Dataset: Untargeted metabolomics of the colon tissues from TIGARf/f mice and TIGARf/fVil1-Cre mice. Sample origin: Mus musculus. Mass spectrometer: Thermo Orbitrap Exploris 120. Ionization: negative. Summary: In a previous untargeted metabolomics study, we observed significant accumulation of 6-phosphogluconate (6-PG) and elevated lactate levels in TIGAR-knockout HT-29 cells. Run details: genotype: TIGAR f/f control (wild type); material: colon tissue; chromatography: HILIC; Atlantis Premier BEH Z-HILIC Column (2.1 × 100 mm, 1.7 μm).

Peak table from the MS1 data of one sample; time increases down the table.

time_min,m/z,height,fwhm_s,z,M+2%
6.16,338.988,3.9e5,4,-,-
6.16,798.431,3.8e5,2,-,-
6.16,1045.941,3.8e5,4,2,-
6.16,1035.454,3.6e5,3,-,-
6.17,545.432,1.9e6,3,2,-
6.17,792.442,1.3e6,2,2,-
6.17,393.490,9.7e5,2,2,-
6.17,126.498,8.6e5,3,-,-
6.17,158.923,7.7e5,2,-,-
6.17,158.926,7.6e5,4,-,-
6.17,609.922,4.9e5,3,-,-
6.17,304.471,4.3e5,2,-,-
6.17,689.054,3.3e5,4,-,-
6.17,339.199,3.1e5,4,-,-
6.17,217.003,3.1e6,7,1,-
6.17,203.087,2.8e6,3,-,-
6.17,402.994,2.7e6,5,-,-
6.17,201.071,1.7e6,3,1,17
6.17,393.904,1.6e6,4,1,-
6.17,603.956,1.5e6,5,1,-
6.17,524.961,1.4e6,3,-,-
6.17,523.990,1.2e6,4,-,-
6.17,229.047,9.3e5,2,-,-
6.17,236.023,8.7e5,3,-,-
6.17,179.056,8.4e5,6,-,-
6.17,789.445,7.9e5,2,-,-
6.17,320.062,7.4e5,3,-,-
6.17,519.052,7.1e5,2,-,-
6.17,284.978,5.7e5,2,-,-
6.17,536.448,4.6e5,3,2,-
6.17,296.882,4.5e5,4,-,-
6.17,302.464,3.8e5,2,-,-
6.17,297.083,3.8e5,5,-,-
6.17,393.072,2.1e6,2,1,-
6.17,89.024,2.0e6,4,-,-
6.17,71.014,1.6e6,4,-,-
6.17,235.974,1.4e6,5,-,-
6.17,1012.983,1.3e6,6,1,-
6.17,547.945,1.1e6,3,-,-
6.17,549.940,7.6e5,6,-,-
6.17,304.079,6.6e5,3,-,-
6.17,534.948,6.0e5,2,-,-
6.17,271.464,5.8e5,3,-,-
6.17,75.009,5.7e5,8,-,-
6.17,799.930,5.4e5,3,2,-
6.17,608.926,5.1e5,3,-,-
6.17,810.415,4.5e5,2,-,-
6.17,85.029,4.2e5,4,-,-
6.17,195.051,4.2e5,3,-,-
6.17,264.976,4.1e5,4,-,-
6.17,103.004,4.1e5,1,-,-
6.17,583.965,4.1e5,2,-,-
6.17,301.475,3.4e5,4,-,-
6.17,244.046,3.4e5,2,-,-
6.18,408.011,4.7e5,4,-,-
6.18,525.463,4.2e5,4,2,-
6.18,74.025,5.7e5,2,-,-
6.18,72.993,5.2e5,3,-,-
6.19,261.979,1.4e6,2,-,-
6.19,141.017,6.6e5,5,-,-
6.19,257.078,4.7e5,3,-,-
6.19,272.481,4.5e5,4,-,-
6.19,191.984,3.4e5,4,-,-
6.19,325.184,3.3e5,4,-,-
6.19,445.015,7.8e5,4,-,-
6.20,400.049,8.8e5,4,1,14
6.20,303.083,4.8e5,8,-,-
6.21,543.944,6.2e5,11,-,-
6.21,96.960,1.9e6,2,-,-
6.21,168.989,1.4e6,7,-,-
6.21,282.953,9.3e5,3,-,-
6.22,244.952,1.2e6,4,-,-
6.23,397.103,6.1e5,3,-,-
6.23,205.035,5.4e5,7,-,-
6.23,83.025,4.8e5,3,-,-
6.23,306.908,4.5e5,3,-,-
6.23,296.008,3.4e5,7,-,-
6.23,284.911,2.8e6,4,-,-
6.23,394.924,2.7e6,3,1,-
6.23,381.048,9.2e5,7,-,-
6.23,378.964,5.1e5,2,-,-
6.23,256.997,3.3e5,2,-,-
6.24,165.040,3.0e6,3,-,-
6.24,288.959,6.7e5,5,-,-
6.24,622.041,4.6e5,5,1,-
6.24,89.024,1.7e6,6,-,-
6.25,112.052,1.1e6,10,1,-
6.25,291.990,4.3e5,3,-,-
6.25,285.911,3.4e5,5,1,-
6.25,621.038,2.1e6,5,-,-
6.25,363.037,9.3e5,7,-,-
6.25,83.025,5.7e5,2,-,-
6.26,154.975,1.4e6,2,-,-
6.26,254.991,9.3e5,3,-,-
6.26,440.984,6.6e5,3,1,-
6.26,88.040,9.6e5,4,-,-
6.26,340.967,5.1e5,4,-,-
6.27,196.895,8.3e5,6,-,-
6.27,254.982,3.7e5,3,-,-
6.28,338.066,2.3e6,3,1,5
6.28,254.900,4.4e5,3,-,-
6.28,154.975,1.7e6,2,-,-
6.28,229.047,4.2e5,3,1,-
6.29,83.025,5.9e5,4,-,-
6.29,475.060,5.1e5,4,-,-
6.29,549.952,7.1e5,7,-,-
6.29,194.906,6.5e5,7,-,-
6.29,313.004,5.1e5,5,-,-
6.29,288.950,4.2e5,5,-,-
6.30,88.988,5.5e5,7,-,-
6.30,402.080,3.5e5,3,-,-
6.30,168.989,1.5e6,6,-,-
6.30,317.099,1.0e6,3,1,-
6.31,173.009,1.1e6,2,-,-
6.31,236.988,5.3e5,6,-,-
6.31,112.012,5.1e5,2,-,-
6.31,168.030,4.3e5,3,-,-
6.31,289.068,1.4e6,4,1,-
6.32,416.142,4.4e5,4,1,-
6.32,115.004,2.4e6,2,-,-
6.33,87.009,1.9e6,2,-,-
6.34,261.073,1.1e6,3,1,-
6.34,89.024,1.5e6,4,-,-
6.34,129.019,1.4e6,3,-,-
6.34,112.012,9.7e5,1,-,-
6.35,87.009,2.0e6,1,-,-
6.35,168.989,1.4e6,3,-,-
6.35,423.993,4.4e5,3,1,-
6.36,141.017,1.1e6,5,-,-
6.36,87.009,2.5e6,2,-,-
6.36,85.029,1.2e6,4,-,-
6.36,83.025,6.5e5,4,1,-
6.36,130.999,6.0e5,3,-,-
6.36,112.012,1.3e6,2,-,-
6.36,674.153,4.2e5,3,-,-
6.37,652.171,2.4e6,3,1,8
6.37,417.069,1.2e6,4,1,7
6.37,325.582,1.1e6,3,2,-
6.37,388.065,7.8e5,3,1,-
6.38,85.029,1.4e6,2,-,-
6.38,88.040,8.6e5,2,-,-
6.38,191.014,4.2e5,3,-,-
6.38,82.453,4.0e5,1,-,-
6.39,304.061,6.2e5,4,1,7
6.39,147.030,4.4e5,4,-,-
6.39,87.009,3.0e6,1,-,-
6.39,193.025,1.2e6,1,-,-
6.40,85.029,1.6e6,2,-,-
6.40,82.453,5.9e5,2,-,-
6.40,764.050,1.8e6,3,1,6
6.40,168.989,1.4e6,2,-,-
6.40,407.124,5.0e5,3,1,-
6.40,89.024,1.4e6,1,-,-
6.42,85.029,1.9e6,1,-,-
6.42,202.950,3.5e5,7,-,-
6.42,83.025,6.0e5,6,-,-
6.42,246.939,3.2e5,7,-,-
6.44,168.999,1.4e6,1,-,-
6.44,405.028,8.0e5,3,1,-
6.45,85.029,3.2e6,2,-,-
6.45,427.010,3.9e5,2,-,-
6.45,130.999,1.6e6,4,-,-
6.45,203.947,9.4e5,4,1,-
6.45,141.017,8.6e5,2,-,-
6.45,295.993,6.0e5,5,-,-
6.45,405.066,5.0e5,6,1,-
6.45,447.958,5.8e5,3,-,-
6.45,338.044,3.4e5,6,-,-
6.46,168.999,2.8e6,2,1,-
6.46,89.024,1.5e6,3,-,-
6.46,191.014,1.0e6,4,-,-
6.46,405.016,3.9e5,3,-,-
6.46,293.997,3.4e6,5,-,-
6.46,85.030,2.9e6,2,1,-
6.46,406.992,2.9e6,3,1,5
6.46,78.959,1.6e6,2,-,-
6.46,372.970,1.2e6,5,-,-
6.46,391.032,9.8e5,4,1,-
6.46,319.030,6.2e5,5,-,-
6.46,273.010,5.1e5,4,1,22
6.46,170.000,3.5e5,4,-,-
6.46,307.958,3.3e5,6,-,-
6.47,381.048,3.1e6,3,1,4
6.47,201.026,2.2e6,5,-,-
6.47,217.003,1.3e6,4,1,-
6.47,363.037,8.3e5,3,1,-
6.47,380.051,7.9e5,3,1,42
6.47,184.955,6.8e5,2,-,-
6.47,696.956,5.1e5,3,1,15
6.47,203.023,4.5e5,5,-,-
6.47,296.997,3.4e5,5,-,-
6.47,252.960,3.1e5,5,-,-
6.47,170.997,4.3e5,4,-,-
6.48,251.962,2.3e6,5,1,-
6.48,336.044,9.4e5,7,-,-
6.48,217.016,9.3e5,11,1,-
6.48,425.003,8.2e5,3,-,-
6.48,168.989,1.5e6,8,-,-
6.48,410.914,8.0e5,5,1,24
6.48,493.946,7.9e5,4,2,-
6.48,504.931,6.2e5,4,1,14
6.48,140.965,4.4e5,4,-,-
6.48,526.913,4.0e5,4,1,21
6.49,403.998,4.5e5,7,-,-
6.49,337.041,3.3e6,7,-,-
6.49,168.999,2.0e6,2,-,-
6.49,504.943,2.0e6,5,1,-
6.49,235.974,6.8e5,7,-,-
6.49,566.948,5.6e5,5,-,-
6.49,586.934,4.3e5,4,1,-
6.49,252.463,4.1e5,4,-,-
6.50,385.007,4.7e5,5,-,-
6.50,539.879,4.4e5,5,-,-
6.50,392.903,1.4e6,5,-,-
6.50,191.024,1.4e6,11,-,-
6.50,526.925,3.4e5,4,-,-
6.51,112.052,9.7e5,15,-,-
6.51,83.025,5.7e5,2,-,-
6.52,89.024,1.3e6,1,-,-
6.52,655.109,5.0e5,2,-,-
6.53,353.004,1.9e6,4,-,-
6.53,111.020,1.7e6,4,-,-
6.53,653.155,3.9e5,2,1,-
6.53,112.012,3.3e6,3,-,-
6.53,154.999,5.8e5,10,-,-
6.53,599.097,3.2e5,4,-,-
6.54,157.014,1.1e6,2,-,-
6.54,74.025,3.6e5,12,-,-
6.54,193.024,2.6e6,6,1,-
6.54,128.035,2.4e6,1,-,-
6.54,175.025,1.3e6,2,-,-
6.54,101.024,5.3e5,6,-,-
6.54,864.115,4.1e5,2,2,-
6.54,554.123,1.5e6,2,1,-
6.54,147.030,1.1e6,5,-,-
6.54,362.993,5.3e5,4,-,-
6.54,146.046,4.0e5,4,-,-
6.54,610.113,3.4e5,4,-,-
6.55,143.046,2.0e6,1,-,-
6.55,558.038,1.7e6,3,2,-
6.55,210.088,1.2e6,3,-,-
6.55,482.102,1.2e6,3,-,-
6.55,197.057,6.1e5,4,-,-
6.55,297.061,4.4e5,5,-,-
6.55,228.099,3.8e5,2,-,-
6.55,330.060,3.6e5,4,-,-
6.55,203.087,2.4e6,4,-,-
6.55,275.017,2.2e6,2,-,-
6.55,316.060,1.4e6,5,2,-
6.55,165.040,9.3e5,4,-,-
6.55,273.002,7.5e5,3,-,-
6.55,288.066,6.7e5,4,-,-
6.55,254.982,6.3e5,2,-,-
6.55,333.528,5.0e5,2,-,-
6.55,991.491,4.7e5,2,-,-
6.55,283.264,4.6e5,5,-,-
6.55,185.057,3.6e5,4,-,-
6.56,143.046,3.2e6,2,-,-
6.56,668.062,1.7e6,4,-,-
6.56,201.071,1.7e6,4,1,-
6.56,152.787,6.2e5,2,-,-
6.56,653.101,5.6e5,1,-,-
6.56,154.947,5.1e5,4,-,-
6.56,71.014,5.0e5,12,-,-
6.56,615.135,4.1e5,2,-,-
6.56,661.128,4.0e5,2,-,-
6.56,96.970,1.2e6,4,-,-
6.56,196.994,3.7e5,3,-,-
6.57,203.050,1.7e6,1,-,-
6.57,179.046,9.3e5,4,-,-
6.57,991.690,4.1e5,3,-,-
6.57,609.129,3.8e5,3,1,-
6.57,115.004,1.7e6,9,-,-
6.57,340.044,9.4e5,4,-,-
6.57,244.952,7.8e5,3,-,-
6.57,74.025,4.8e5,3,-,-
6.58,226.942,2.3e6,4,-,-
6.58,89.024,1.7e6,6,-,-
6.58,307.069,5.3e5,3,-,-
6.58,100.004,4.3e5,3,-,-
6.58,96.009,4.1e5,2,-,-
6.58,322.930,3.8e5,2,-,-
6.58,95.025,3.5e5,5,-,-
6.58,166.975,2.4e6,4,-,-
6.58,160.007,3.2e5,4,-,-
6.59,286.050,3.1e6,4,1,-
6.59,203.050,2.4e6,2,-,-
6.59,427.053,2.1e6,6,1,-
6.59,409.043,1.5e6,6,1,-
6.59,156.936,1.3e6,4,-,-
6.59,169.062,1.2e6,4,-,-
6.59,306.057,1.1e6,5,-,-
6.59,148.965,7.7e5,4,-,-
6.59,779.127,6.1e5,4,-,-
6.59,426.057,5.9e5,6,-,-
6.59,635.121,4.5e5,8,-,-
6.59,326.043,4.5e5,5,-,-
6.59,129.020,2.6e6,2,-,-
6.59,175.018,1.4e6,4,-,-
6.59,649.101,7.8e5,8,-,-
6.59,408.046,4.0e5,6,-,-
6.60,391.032,8.3e5,5,-,-
6.61,414.971,3.8e5,2,-,-
6.61,85.004,3.2e5,1,-,-
6.61,87.009,3.3e6,1,-,-
6.61,112.012,1.8e6,2,-,-
6.61,189.040,3.6e5,5,-,-
6.62,130.999,8.5e5,2,-,-
6.62,333.029,1.8e6,3,2,-
6.62,669.059,1.8e6,3,1,25
6.62,361.996,7.8e5,3,1,40
6.63,78.959,2.3e6,2,-,-
6.63,334.026,9.5e5,3,2,-
6.63,363.034,4.5e5,5,-,-
6.63,689.046,4.0e5,3,-,-
6.64,337.041,8.4e5,7,-,-
6.64,191.014,3.7e5,4,-,-
6.64,168.989,1.5e6,11,-,-
6.64,655.109,1.2e6,4,1,9
6.65,83.025,6.2e5,21,-,-
6.65,677.090,5.3e5,4,1,-
6.66,112.052,8.7e5,4,-,-
6.66,116.929,3.3e5,2,-,-
6.67,236.988,3.2e5,7,-,-
6.68,133.014,3.2e6,8,-,-
6.68,205.035,1.2e6,4,1,3
6.68,115.004,1.2e6,6,-,-
6.68,134.047,5.1e5,40,-,-
6.68,146.966,3.9e5,2,-,-
6.69,290.968,3.8e5,4,-,-
6.69,112.012,6.6e5,3,-,-
6.70,192.023,2.1e6,3,-,-
6.70,402.995,1.2e6,4,1,-
6.70,601.009,1.2e6,4,1,7
6.70,622.991,8.1e5,4,1,5
6.70,154.999,4.2e5,2,-,-
6.70,116.929,3.8e5,2,-,-
6.71,88.040,7.8e5,9,-,-
6.71,325.520,6.6e5,6,2,-
6.71,230.151,5.7e5,6,1,-
6.71,141.017,1.3e6,7,-,-
6.72,146.966,6.8e5,2,-,-
6.72,652.046,6.0e5,7,1,8
6.72,154.999,4.2e5,1,1,-
6.72,78.959,3.6e5,2,-,-
6.74,194.906,9.6e5,5,-,-
6.75,116.929,5.1e5,36,-,-
6.77,143.991,3.7e5,4,-,-
6.79,194.906,8.1e5,29,-,-
6.80,146.966,2.2e6,5,-,-
6.81,88.040,6.7e5,10,-,-
6.82,143.991,4.3e5,3,-,-
6.86,173.104,3.4e5,1,-,-
6.87,112.052,7.4e5,23,-,-
6.88,112.937,2.1e6,1,-,-
6.89,131.083,7.3e5,2,-,-
6.90,133.014,1.8e6,18,-,-
6.90,89.024,1.1e6,7,-,-
6.92,115.004,6.1e5,1,-,-
6.94,131.083,1.4e6,4,1,-
6.94,173.104,2.8e6,7,-,-
6.94,258.082,7.2e5,6,1,-
6.94,115.004,5.0e5,7,-,-
6.95,255.108,7.6e5,8,1,-
6.95,168.989,1.3e6,9,-,-
6.97,143.991,3.9e5,1,-,-
6.98,83.025,5.1e5,10,-,-
7.01,143.991,4.8e5,2,-,-
7.02,89.024,1.0e6,17,-,-
7.02,168.989,1.3e6,2,-,-
7.04,111.009,3.2e5,5,-,-
7.06,168.989,1.3e6,4,-,-
7.08,141.017,1.7e6,20,-,-
7.08,88.040,5.7e5,2,-,-
7.10,143.991,5.7e5,5,-,-
7.12,143.991,6.0e5,3,-,-
7.12,88.040,5.5e5,5,-,-
7.12,168.989,1.3e6,2,-,-
7.15,141.017,1.7e6,2,-,-
7.16,168.989,1.3e6,2,-,-
7.16,143.991,6.0e5,4,1,-
7.16,83.025,4.9e5,10,-,-
7.16,141.017,1.8e6,7,-,-
7.18,168.989,1.4e6,2,-,-
7.19,88.040,5.5e5,1,-,-
7.23,145.098,2.2e6,2,-,-
7.23,168.989,1.4e6,5,-,-
7.23,143.991,4.3e5,1,-,-
7.24,88.040,5.5e5,4,-,-
7.25,115.004,3.2e5,2,-,-
7.26,143.991,3.3e5,3,-,-
7.27,230.076,8.3e5,4,1,-
7.27,131.083,5.9e5,3,1,-
7.28,115.004,3.1e5,2,-,-
7.28,133.014,9.4e5,16,-,-
7.28,227.101,7.1e5,12,-,-
7.28,88.040,5.5e5,2,-,-
7.29,131.083,6.6e5,1,-,-
7.29,168.989,1.4e6,2,-,-
7.29,146.102,3.3e5,2,1,-
